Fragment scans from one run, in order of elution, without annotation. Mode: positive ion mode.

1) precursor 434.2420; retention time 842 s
Tall [50-100%]: 281.1883; 299.1971
Medium [10-50%]: 109.0999; 191.1030; 225.1223; 226.1367; 239.1450; 240.1454; 279.1758; 282.1968; 300.1970
Short [0-10%]: 69.0686; 159.0774; 161.0967; 171.0853; 173.0948; 187.1078; 197.1102; 212.1121; 213.1227; 266.1613; 300.1472

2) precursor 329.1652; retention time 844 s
Tall [50-100%]: 109.1004
Medium [10-50%]: 67.0549; 69.0680; 83.0848; 147.0784; 159.0787; 173.0891; 175.0705; 185.0943; 187.0708; 191.0298; 191.0723; 201.0903; 203.0708; 205.0463; 217.0866; 219.0629; 229.0830; 243.0997; 257.1116; 271.1346; 313.1733

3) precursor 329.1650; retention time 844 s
Tall [50-100%]: 109.1008; 191.0701
Medium [10-50%]: 67.0524; 83.0873; 147.0826; 159.0783; 173.0609; 175.0768; 187.0728; 189.0534; 201.0529; 203.0696; 205.0874; 211.0721; 211.1095; 219.0636; 229.0892; 239.1061; 243.0995; 245.1163; 311.1637; 313.1817

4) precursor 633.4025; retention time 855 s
Tall [50-100%]: 187.0741; 299.1970
Medium [10-50%]: 159.0770; 175.0730; 189.0900; 201.0853; 243.1349; 271.2050; 272.1995; 317.2197
Short [0-10%]: 111.1175; 173.0991; 176.0834; 188.0829; 190.0912; 205.0932; 215.1002; 215.1428; 229.1316; 255.1647; 257.1531; 300.2021

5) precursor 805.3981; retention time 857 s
Tall [50-100%]: 299.1980
Medium [10-50%]: 281.1905; 297.1811; 300.2021; 579.3767; 597.3939; 598.3958
Short [0-10%]: 161.0980; 187.0773; 189.0876; 243.1368; 271.2023; 282.2010; 298.1801; 541.3277; 542.3329; 569.3950; 580.3925; 599.3934

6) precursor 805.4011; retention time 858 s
Tall [50-100%]: 299.1994
Medium [10-50%]: 297.1823; 300.2024; 579.3836; 597.3907; 598.3946
Short [0-10%]: 161.0960; 187.0761; 189.0901; 243.1376; 271.2009; 281.1915; 541.3284; 542.3162; 580.3799

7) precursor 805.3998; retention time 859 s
Tall [50-100%]: 299.1976
Medium [10-50%]: 281.1876; 297.1826; 300.2024; 579.3766; 597.3901; 598.3951
Short [0-10%]: 161.0968; 187.0738; 189.0895; 243.1401; 271.2046; 298.1889; 541.3245; 542.3376; 580.3831

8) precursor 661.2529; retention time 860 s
Tall [50-100%]: 315.0838
Medium [10-50%]: 316.0899

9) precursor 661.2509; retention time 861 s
Tall [50-100%]: 315.0833
Medium [10-50%]: 316.0862; 661.2546

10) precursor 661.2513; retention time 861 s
Tall [50-100%]: 315.0856
Medium [10-50%]: 316.0925; 661.2588

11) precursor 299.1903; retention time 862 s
Tall [50-100%]: 161.0940; 201.1313; 281.1897
Medium [10-50%]: 159.0795; 161.0588; 173.0958; 187.1077; 188.1153; 189.0906; 189.1213; 199.1078; 211.1104; 215.1382; 225.1249; 226.1364; 229.1522; 239.1405; 252.1492; 253.1539; 271.2054; 281.2675; 282.1890

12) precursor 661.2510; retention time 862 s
Tall [50-100%]: 315.0848
Medium [10-50%]: 316.0844; 661.2524
Short [0-10%]: 313.1803

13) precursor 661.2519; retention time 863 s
Tall [50-100%]: 315.0826
Medium [10-50%]: 316.0931; 661.2552

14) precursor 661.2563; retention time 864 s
Tall [50-100%]: 315.0862
Medium [10-50%]: 316.0866
Short [0-10%]: 317.0899

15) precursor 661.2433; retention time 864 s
Tall [50-100%]: 315.0836
Medium [10-50%]: 316.0878
Short [0-10%]: 297.1767; 331.0759

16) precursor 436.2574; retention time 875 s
Tall [50-100%]: 175.1123; 227.1409; 283.2047
Medium [10-50%]: 81.0701; 109.0995; 161.0942; 173.0952; 176.1146; 185.0944; 187.1104; 199.1097; 213.1253; 228.1367; 245.1546; 284.2032
Short [0-10%]: 69.0686; 95.0855; 111.1185; 123.1191; 147.0754; 191.1099; 241.1585

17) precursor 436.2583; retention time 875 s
Tall [50-100%]: 175.1121; 227.1420; 283.2021
Medium [10-50%]: 109.0997; 161.0932; 173.0944; 176.1172; 185.0952; 199.1112; 228.1464; 241.1568; 245.1537; 284.2088
Short [0-10%]: 69.0690; 123.1185; 159.0794; 186.0973; 187.1070; 189.0889; 201.1256; 213.1274; 246.1491

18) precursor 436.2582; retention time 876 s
Tall [50-100%]: 175.1114; 227.1416
Medium [10-50%]: 69.0678; 109.1005; 161.0958; 173.0956; 176.1155; 185.0951; 228.1451; 245.1511; 283.2050
Short [0-10%]: 81.0691; 95.0856; 121.0659; 123.1133; 171.0753; 187.1090; 199.1113; 201.1278; 213.1264; 241.1601; 284.2124

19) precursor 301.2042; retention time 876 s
Tall [50-100%]: 173.0957; 185.0954; 227.1404; 283.2051
Medium [10-50%]: 69.0682; 95.0846; 109.1018; 159.0823; 161.0938; 171.0804; 174.0996; 175.1111; 186.0989; 187.1164; 189.0899; 199.1118; 201.1295; 213.1290; 215.1395; 228.1486; 241.1567; 284.2049

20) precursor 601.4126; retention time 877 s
Tall [50-100%]: 565.3971; 583.4086
Medium [10-50%]: 171.0812; 173.0982; 175.1114; 213.1257; 215.1454; 225.1265; 227.1412; 229.1560; 241.1585; 245.1511; 281.1890; 283.1999; 285.2201; 566.3992; 584.4167
Short [0-10%]: 69.0664; 231.1359; 239.1369; 297.2223; 567.4110

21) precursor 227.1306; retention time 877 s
Tall [50-100%]: 185.0953
Medium [10-50%]: 172.0852; 186.1004
Short [0-10%]: 145.1328; 157.1008; 171.0765; 197.0987; 199.1143; 212.1210

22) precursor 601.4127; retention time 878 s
Tall [50-100%]: 565.4008; 583.4081
Medium [10-50%]: 171.0804; 173.0943; 175.1120; 213.1250; 215.1425; 225.1263; 227.1437; 229.1574; 245.1520; 281.1868; 283.2058; 285.2194; 566.4055; 584.4149
Short [0-10%]: 199.1135; 239.1400; 241.1555; 255.1684; 297.2197; 567.4134

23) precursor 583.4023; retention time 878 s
Tall [50-100%]: 565.4039; 583.4069
Medium [10-50%]: 161.0921; 171.0807; 175.1108; 213.1253; 215.1385; 225.1275; 227.1454; 229.1581; 279.1529; 281.1886; 283.2055; 285.2216; 565.5256; 566.4036
Short [0-10%]: 231.1741; 243.1941; 295.2152; 363.2651; 393.3268; 567.4351

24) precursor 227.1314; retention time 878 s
Tall [50-100%]: 185.0954
Medium [10-50%]: 186.0946; 197.0951; 212.1181
Short [0-10%]: 128.0600; 129.0756; 157.1008; 159.0832; 171.0778; 172.0858; 198.0961; 199.1110; 207.1939

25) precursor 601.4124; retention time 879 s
Tall [50-100%]: 565.4016; 583.4111
Medium [10-50%]: 171.0809; 173.0948; 175.1138; 213.1252; 215.1398; 225.1239; 227.1423; 229.1588; 245.1562; 281.1885; 283.2031; 285.2196; 566.4052; 584.4166
Short [0-10%]: 123.1182; 239.1425; 284.2076; 295.2056; 297.2200; 567.4069

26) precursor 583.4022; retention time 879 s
Tall [50-100%]: 283.1999; 565.3997; 583.4105
Medium [10-50%]: 69.0688; 111.1157; 123.1182; 171.0780; 173.0943; 175.1087; 187.1165; 225.1242; 227.1473; 229.1592; 241.1586; 243.1719; 271.1999; 281.1865; 282.1964; 285.2215; 339.2667; 566.4078; 566.5113

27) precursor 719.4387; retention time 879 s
Tall [50-100%]: 565.4013; 583.4124
Medium [10-50%]: 175.1108; 229.1568; 281.1856; 283.2044; 285.2172; 566.4057; 584.4152
Short [0-10%]: 123.1151; 171.0780; 173.0963; 215.1422; 225.1269; 227.1413; 239.1418; 241.1508; 245.1519; 284.2054; 567.4075; 585.4230; 601.4285

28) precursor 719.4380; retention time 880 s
Tall [50-100%]: 565.3990; 583.4111
Medium [10-50%]: 175.1107; 281.1866; 283.2032; 285.2158; 566.4058; 584.4146
Short [0-10%]: 171.0793; 173.0963; 213.1246; 215.1420; 225.1258; 227.1410; 229.1570; 241.1581; 245.1547; 284.2076; 295.2008; 567.4123; 585.4255; 601.4235

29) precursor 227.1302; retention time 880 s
Tall [50-100%]: 185.0947
Medium [10-50%]: 157.1004; 172.0904; 212.1200
Short [0-10%]: 69.0695; 143.0757; 171.0779; 179.0874; 183.0826; 186.1007; 196.1024; 197.0921; 199.1456; 214.0980

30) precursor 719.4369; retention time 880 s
Tall [50-100%]: 565.4028; 583.4086
Medium [10-50%]: 175.1119; 229.1595; 281.1878; 283.2031; 285.2234; 566.4019; 567.4020; 584.4138
Short [0-10%]: 171.0794; 173.0939; 213.1282; 215.1440; 225.1234; 227.1409; 245.1487; 269.1914; 393.3153; 509.3355; 585.4183; 601.4261

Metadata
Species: Eremophila glabra
Instrument: micrOTOF-Q II
Setting: eremean
Material: leaf extract
Phylogenetic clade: h14
Data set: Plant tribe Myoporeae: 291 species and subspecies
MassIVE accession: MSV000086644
